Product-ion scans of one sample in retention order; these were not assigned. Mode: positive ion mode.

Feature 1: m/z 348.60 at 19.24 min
164.918:33 164.922:27 192.094:17 192.098:20 210.106:100 211.115:18 324.318:21 324.323:47 324.328:30 327.072:16 327.077:19 340.347:14 340.355:27 340.363:18

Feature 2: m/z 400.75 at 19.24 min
89.057:73 89.059:57 89.063:37 133.083:62 164.913:34 164.918:63 164.922:68 164.927:24 180.894:22 283.258:58 283.265:100 284.260:32 284.265:30 324.318:23

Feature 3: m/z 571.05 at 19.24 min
89.055:45 133.086:100 164.917:47 164.924:52 177.112:55 415.250:76 515.264:48 519.175:37 531.230:84 531.249:73 531.265:40 547.215:32 559.297:72 560.277:31

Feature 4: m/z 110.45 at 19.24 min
51.022:12 55.053:28 58.064:100 59.071:21 62.928:33 64.926:8 65.036:22 67.053:20 77.037:21 79.052:16 80.973:14 91.052:21 93.043:12 93.046:11

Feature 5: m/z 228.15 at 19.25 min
55.051:76 55.053:77 57.069:95 67.052:59 77.037:97 79.053:74 81.065:49 88.074:48 91.054:62 93.066:100 93.069:100 105.070:53 107.047:51 111.042:63

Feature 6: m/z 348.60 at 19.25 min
89.058:13 98.983:24 164.920:30 186.906:15 192.096:35 203.059:22 210.110:100 304.262:14 324.333:45 325.325:14 326.960:17 327.079:18 335.123:26 340.360:29

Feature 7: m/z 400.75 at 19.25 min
89.058:68 133.082:35 133.085:34 133.088:30 164.918:60 164.927:21 164.931:22 177.112:25 184.885:24 186.908:24 283.260:100 283.265:90 297.282:21 324.336:24

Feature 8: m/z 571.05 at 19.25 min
89.059:37 133.085:100 164.918:29 177.108:43 415.256:53 416.260:16 515.261:22 531.230:35 547.232:19 559.284:57

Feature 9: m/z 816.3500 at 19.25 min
89.059:65 133.083:100 177.114:58 221.131:22 459.286:71 460.294:21 644.497:81 645.506:33 646.502:26 649.446:50 650.448:24 665.424:55 666.431:23 688.514:20

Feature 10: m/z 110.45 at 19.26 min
51.022:15 55.054:24 58.064:100 59.072:24 62.927:37 64.925:10 65.037:28 67.053:21 77.037:22 79.052:17 80.972:16 91.052:24 93.043:13 93.047:8

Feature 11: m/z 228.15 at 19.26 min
55.052:100 57.068:92 57.070:98 58.064:55 77.037:74 77.039:64 79.049:56 91.051:69 91.055:80 93.067:100 95.084:52 107.047:55 120.053:61 215.125:59

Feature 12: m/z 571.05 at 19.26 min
89.057:32 133.083:90 134.086:13 164.922:15 177.114:44 221.133:17 327.199:12 371.222:11 415.256:100 416.252:17 515.258:20 531.252:20 547.228:8 559.297:13

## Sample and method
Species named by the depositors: Water
Material: drinking water passive sampler extract
Method: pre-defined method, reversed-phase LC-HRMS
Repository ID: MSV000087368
